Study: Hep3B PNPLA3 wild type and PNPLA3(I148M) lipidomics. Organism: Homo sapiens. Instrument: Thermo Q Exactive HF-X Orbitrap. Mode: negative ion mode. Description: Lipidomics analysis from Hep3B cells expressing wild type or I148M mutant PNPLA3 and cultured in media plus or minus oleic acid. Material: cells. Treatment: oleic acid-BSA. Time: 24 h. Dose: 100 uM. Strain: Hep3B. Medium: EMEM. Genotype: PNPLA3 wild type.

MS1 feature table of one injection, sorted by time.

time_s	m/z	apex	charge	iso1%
1125	248.890	4.7e4	-	-
1127	859.589	2.2e5	-	-
1127	552.544	9.1e4	-	-
1128	742.632	5.8e4	-	-
1129	1495.962	6.1e4	1	82
1129	1649.907	4.7e4	1	70
1130	711.479	1.0e5	2	113
1130	1513.933	1.0e5	1	113
1130	846.756	8.1e4	-	-
1130	1581.919	6.6e4	1	89
1130	1559.934	4.1e4	-	-
1130	747.616	2.0e5	-	-
1130	834.756	1.7e5	1	50
1130	621.475	3.6e4	-	-
1131	551.541	2.0e5	-	-
1131	430.928	3.7e4	-	-
1132	856.680	7.0e4	-	-
1132	761.604	4.2e4	-	-
1133	326.187	3.8e4	-	-
1134	1385.947	1.3e5	1	68
1134	1607.935	5.2e4	-	-
1135	1471.961	2.8e5	1	80
1135	724.487	9.2e4	2	95
1135	1539.948	8.5e4	1	76
1135	839.618	7.6e4	1	69
1137	736.585	1.3e5	-	-
1137	725.490	3.8e4	-	-
1138	1411.964	2.7e5	1	77
1138	1608.937	3.8e4	-	-
1138	1434.947	3.8e4	-	-
1139	559.440	5.1e4	-	-
1139	967.844	4.8e4	1	57
1140	737.580	9.9e4	-	-
1141	1433.944	4.3e4	-	-
1141	521.913	3.9e4	-	-
1141	468.896	3.9e4	-	-
1142	1499.989	6.7e4	1	78
1142	1347.931	5.9e4	-	-
1143	1437.980	1.9e5	1	91
1143	1459.961	4.5e4	-	-
1144	656.885	5.1e4	-	-
1144	504.936	4.4e4	-	-
1145	1373.948	2.9e5	1	90
1145	1395.930	6.4e4	1	89
1145	1460.965	4.0e4	-	-
1146	214.436	6.0e4	-	-
1146	1490.939	5.4e4	-	-
1146	820.740	5.3e4	-	-
1147	822.756	7.4e4	1	77
1147	699.479	7.2e4	2	92
1147	846.755	6.2e4	1	52
1147	1348.935	4.0e4	-	-
1148	1421.945	2.1e5	1	99
1148	916.757	8.6e4	1	61
1148	462.322	4.9e4	-	-
1148	249.036	4.9e4	-	-
1148	213.910	4.9e4	-	-
1149	584.533	1.1e5	-	-
1149	229.905	6.6e4	-	-
1150	1516.951	1.1e5	1	57
1150	481.332	9.4e4	-	-
1150	1489.935	6.7e4	-	-
1150	221.154	6.1e4	-	-
1150	623.599	4.3e4	-	-
1151	1583.933	9.2e4	1	80
1151	1652.926	4.5e4	-	-
1151	1557.919	3.8e4	1	103
1152	712.487	1.6e5	2	78
1152	874.787	4.7e4	-	-
1152	297.162	3.7e4	-	-
1152	1719.912	3.6e4	1	64
1153	1515.948	1.3e5	-	-
1153	455.410	5.8e4	-	-
1153	738.583	4.8e4	-	-
1153	582.531	4.4e4	-	-
1153	426.403	4.3e4	-	-
1154	473.282	9.5e4	1	36
1154	569.514	7.4e4	-	-
1154	1498.979	5.9e4	-	-
1154	1651.920	4.8e4	-	-
1154	1677.937	3.7e4	-	-
1155	1541.963	1.2e5	1	105
1155	541.483	8.2e4	-	-
1155	1609.950	6.8e4	1	88
1155	457.388	6.5e4	-	-
1155	299.259	4.3e4	-	-
1155	1535.939	4.0e4	1	84
1155	362.875	3.9e4	-	-
1156	528.470	1.9e5	-	-
1156	725.495	1.2e5	2	100
1156	639.593	1.1e5	1	48
1157	555.498	3.3e5	1	46
1157	485.420	9.7e4	-	-
1157	482.335	4.4e4	-	-
1157	587.471	4.0e4	-	-
1157	708.688	3.7e4	-	-
1157	863.688	3.5e4	-	-
1157	226.911	3.5e4	-	-
1157	229.144	3.5e4	-	-
1158	565.556	2.3e5	1	42
1158	612.564	8.6e4	-	-
1158	1294.126	7.0e4	1	73
1158	1387.962	6.2e4	1	64
1158	570.517	3.7e4	-	-
1159	277.144	4.3e4	-	-
1159	1611.956	4.0e4	-	-
1161	844.597	4.3e4	-	-
1161	1413.979	1.7e5	1	87
1161	1461.976	3.6e4	-	-
1162	1479.012	2.0e5	-	-
1162	471.404	6.4e4	-	-
1162	655.624	3.8e4	-	-
1163	1440.998	2.0e5	1	51
1163	604.872	4.4e4	-	-
1164	1502.004	5.0e4	-	-
1164	1462.980	3.9e4	1	68
1165	848.771	3.9e4	-	-
1166	1439.994	2.2e5	-	-
1166	504.936	1.0e5	-	-
1166	248.885	9.2e4	-	-
1166	297.059	4.6e4	-	-
1166	248.936	3.9e4	-	-
1166	624.868	3.8e4	-	-
1167	724.873	5.8e4	-	-
1167	695.654	5.2e4	-	-
1167	822.756	4.5e4	-	-
1168	248.941	5.1e4	-	-
1168	1466.009	4.3e4	-	-
1169	688.957	3.9e4	-	-
1170	1375.963	1.3e5	1	75
1170	1592.373	6.9e4	1	98
1170	1467.015	5.1e4	-	-
1170	799.608	4.2e4	-	-
1170	239.129	3.7e4	-	-
1170	542.486	3.6e4	-	-
1171	975.907	4.1e4	-	-
1171	1504.021	3.7e4	-	-
1171	659.453	3.6e4	-	-
1172	579.572	1.9e5	-	-
1172	995.876	1.7e5	1	75
1172	748.618	5.6e4	-	-
1173	1491.950	3.8e4	-	-
1173	844.596	3.5e4	-	-
1174	583.530	2.6e5	-	-
1174	713.495	1.3e5	2	63
1174	715.613	9.4e4	-	-
1174	1013.826	5.0e4	1	75
1174	309.171	3.7e4	-	-
1174	700.487	3.5e4	-	-
1175	236.105	7.7e4	-	-
1175	1585.949	7.4e4	1	94
1175	773.641	4.0e4	-	-
1175	1511.944	3.8e4	-	-
1175	280.898	3.7e4	-	-
1176	1517.963	9.3e4	1	91
1176	294.179	7.3e4	-	-
1176	1611.966	6.1e4	1	90
1176	1294.125	4.9e4	-	-
1176	511.473	4.3e4	-	-
1176	529.471	4.1e4	-	-
1177	500.438	1.1e5	-	-
1177	244.900	1.1e5	-	-
1177	513.451	9.1e4	-	-
1177	727.599	5.1e4	-	-
1177	514.454	5.0e4	-	-
1177	283.191	4.6e4	-	-
1178	611.561	1.9e5	-	-
1178	891.814	4.3e4	-	-
1178	1654.943	3.6e4	-	-
1178	1543.978	1.0e5	1	92
1178	580.575	8.5e4	-	-
1178	892.816	4.6e4	-	-
1178	290.865	4.4e4	-	-
1178	668.626	4.1e4	-	-
1178	443.062	3.7e4	-	-
1179	726.502	1.4e5	2	90
1179	1492.957	4.7e4	-	-
1180	214.439	9.6e4	-	-
1180	831.594	4.4e4	-	-
1180	295.228	4.0e4	-	-
1180	625.577	3.8e4	-	-
1181	367.906	1.0e5	-	-
1181	330.993	6.9e4	-	-
1181	207.088	6.4e4	-	-
1181	329.233	5.2e4	-	-
1181	226.985	4.7e4	-	-
1181	248.992	4.3e4	-	-
1181	268.954	4.0e4	-	-
1181	235.931	3.9e4	-	-
1182	1481.028	1.4e5	-	-
1182	250.108	1.2e5	-	-
1182	247.820	1.1e5	-	-
1182	227.981	9.9e4	-	-
1182	248.984	8.2e4	-	-
1182	211.097	6.9e4	-	-
1182	873.719	4.6e4	-	-
1182	387.102	4.5e4	-	-
1182	302.829	4.5e4	-	-
1182	328.998	4.3e4	-	-
1182	410.966	4.3e4	-	-
1182	328.903	4.3e4	-	-
1182	356.144	4.3e4	-	-
1183	446.905	2.3e5	-	-
1183	332.922	1.3e5	-	-
1183	848.772	1.0e5	-	-
1183	357.011	6.0e4	-	-
1183	394.892	5.8e4	-	-
1183	330.036	4.0e4	-	-
1184	378.918	3.2e5	-	-
1184	248.948	2.1e5	-	-
1184	249.029	1.9e5	-	-
1184	1416.997	7.4e4	1	50
1184	430.928	5.4e4	-	-
1184	371.044	4.8e4	-	-
1184	280.966	4.1e4	-	-
1185	468.896	1.0e5	-	-
1185	594.591	8.7e4	-	-
1185	239.092	8.6e4	-	-
1185	248.927	5.7e4	-	-
1185	368.889	5.2e4	-	-
1185	506.981	4.7e4	-	-
1185	371.901	4.3e4	-	-
1185	532.942	3.7e4	-	-
1185	1442.010	1.7e5	1	83
1185	374.906	9.4e4	-	-
1185	949.750	6.1e4	1	84
1185	273.980	5.5e4	-	-
1185	559.439	5.4e4	-	-
1185	240.928	4.9e4	-	-
1185	429.150	3.9e4	-	-
1185	300.096	3.8e4	-	-
1185	312.172	3.6e4	-	-
1186	204.970	1.9e5	-	-
1186	334.997	1.5e5	-	-
1186	219.878	1.2e5	-	-
1186	1415.994	9.4e4	-	-
1186	308.916	6.2e4	-	-
1186	231.985	5.1e4	-	-
1186	464.955	4.8e4	-	-
1186	302.832	3.8e4	-	-
1186	326.904	3.5e4	-	-
1187	400.909	1.6e5	-	-
1187	238.931	1.5e5	-	-
1187	402.984	1.3e5	-	-
1187	485.000	1.2e5	-	-
1187	348.954	1.1e5	-	-
1187	333.938	6.4e4	-	-
1187	436.876	5.1e4	-	-
1187	212.964	4.8e4	-	-
1187	372.901	4.7e4	-	-
1187	383.353	4.6e4	-	-
1187	1468.024	4.5e4	-	-
1187	275.076	4.3e4	-	-
1187	295.953	3.9e4	-	-
1187	530.867	3.9e4	-	-
1188	300.902	5.3e4	-	-
1188	392.956	3.7e4	-	-
1188	440.889	3.5e4	-	-
1189	306.919	1.6e5	-	-
1189	514.893	1.4e5	-	-
1189	462.879	5.7e4	-	-
1189	396.967	5.5e4	-	-
1189	367.960	5.3e4	-	-
1189	503.881	3.7e4	-	-
1190	1294.126	1.1e5	1	83
1190	470.972	9.8e4	-	-
1190	582.880	7.0e4	-	-
1190	624.868	5.9e4	-	-
1190	761.605	4.7e4	-	-
1190	410.951	4.5e4	-	-
1190	572.924	4.3e4	-	-
1190	469.913	4.2e4	-	-
1190	482.336	3.9e4	-	-
1190	376.904	3.9e4	-	-
1190	566.902	3.9e4	-	-
1190	317.965	3.7e4	-	-
1191	504.936	2.2e5	-	-
1191	588.897	1.1e5	-	-
1191	656.885	9.5e4	-	-
1191	442.894	9.4e4	-	-
1191	436.949	7.1e4	-	-
1191	606.947	4.8e4	-	-
1191	457.077	4.6e4	-	-
1191	488.893	4.6e4	-	-
1191	364.879	3.8e4	-	-
1192	536.884	1.4e5	-	-
1192	556.881	5.4e4	-	-
1193	797.603	9.5e4	1	50
1193	715.614	6.7e4	-	-
1193	578.869	5.4e4	-	-
1193	510.881	4.6e4	-	-
1193	280.898	4.4e4	-	-
1194	859.587	5.5e4	-	-
1194	277.145	4.0e4	-	-
1194	299.259	4.0e4	-	-
1195	248.892	1.5e5	-	-
1195	695.655	5.6e4	-	-
1195	668.627	4.1e4	-	-
1195	265.950	3.9e4	-	-
1196	202.928	2.7e5	-	-
1196	224.880	7.6e4	-	-
1196	290.866	5.5e4	-	-
1196	285.031	4.5e4	-	-
1196	714.502	4.1e4	-	-
1196	229.108	3.9e4	-	-
1196	223.028	3.8e4	-	-
1197	975.765	3.4e5	1	71
1197	293.176	3.1e5	-	-
1197	1403.994	2.6e5	1	70
1197	1479.010	2.3e5	1	81
1197	220.877	1.2e5	-	-
1197	727.510	1.1e5	-	-
1197	216.879	1.1e5	-	-
1197	248.993	7.1e4	-	-
1197	291.033	4.4e4	-	-
1197	486.423	3.7e4	-	-
1197	227.967	3.6e4	-	-
1197	210.969	3.6e4	-	-
1198	267.010	1.5e5	-	-
1198	248.984	9.3e4	-	-
1198	542.485	5.0e4	-	-
1198	511.473	4.3e4	-	-
1199	249.032	2.3e5	-	-
1199	949.750	1.2e5	1	54
1199	328.998	5.8e4	-	-
1199	645.151	4.8e4	-	-
1199	954.849	4.7e4	-	-
1199	233.989	3.5e4	-	-
1200	1478.008	2.8e5	-	-
1200	286.027	2.3e5	-	-
1200	222.878	1.7e5	-	-
1200	1481.025	1.4e5	-	-
1200	407.168	1.0e5	-	-
1200	728.011	8.3e4	2	57
1200	248.936	7.6e4	-	-
1200	356.144	4.6e4	-	-
1200	297.162	4.0e4	-	-
1200	311.934	4.0e4	-	-
1200	230.986	3.5e4	-	-
1201	499.435	2.8e5	-	-
1201	593.588	1.8e5	-	-
1201	248.885	1.5e5	-	-
1201	430.069	1.0e5	-	-
1201	248.970	9.5e4	-	-
1201	214.437	8.3e4	-	-
1201	248.989	7.1e4	-	-
1201	226.911	4.0e4	-	-
1202	606.947	4.2e4	-	-
1202	368.889	4.1e4	-	-
1203	1482.037	9.5e4	1	77
1203	1545.994	7.5e4	1	100
1203	793.629	6.5e4	-	-
1203	1504.020	3.9e4	-	-
1203	522.914	3.7e4	-	-
1203	1613.981	3.6e4	1	146
1203	813.598	1.8e5	-	-
1203	374.907	1.1e5	-	-
1203	510.881	5.8e4	-	-
1203	719.586	5.6e4	-	-
1203	610.562	5.0e4	-	-
1203	859.588	4.4e4	-	-
1203	798.606	4.3e4	-	-
1203	763.605	3.9e4	-	-
1203	578.868	3.7e4	-	-
1204	588.897	1.0e5	-	-
1204	538.959	9.9e4	-	-
1204	667.623	8.7e4	-	-
1204	656.885	8.3e4	-	-
1204	737.580	6.0e4	-	-
1204	401.925	4.8e4	-	-
1204	714.623	4.1e4	-	-
1205	504.936	2.0e5	-	-
1205	274.976	1.6e5	-	-
1205	248.891	1.4e5	-	-
1205	296.893	7.1e4	-	-
1205	657.474	4.2e4	-	-
1205	410.952	4.1e4	-	-
1205	472.917	4.0e4	-	-
1205	376.903	4.0e4	-	-
1205	431.030	3.6e4	-	-
1206	386.939	6.1e4	-	-
1206	1011.871	5.6e4	-	-
1206	1444.023	5.0e4	-	-
1206	435.894	4.8e4	-	-
1206	443.062	4.3e4	-	-
1206	436.877	4.3e4	-	-
1206	748.619	4.1e4	-	-
1206	621.475	3.5e4	-	-
1207	248.945	2.8e5	-	-
1207	214.441	8.3e4	-	-
1207	608.607	8.1e4	-	-
1207	597.545	4.8e4	-	-
1207	298.957	4.4e4	-	-
1209	942.849	1.2e5	1	59
1209	248.980	1.2e5	-	-
1209	266.932	6.0e4	-	-
1209	243.160	3.9e4	-	-
1210	249.029	1.4e5	-	-
1210	299.026	4.2e4	-	-
1210	225.897	4.1e4	-	-
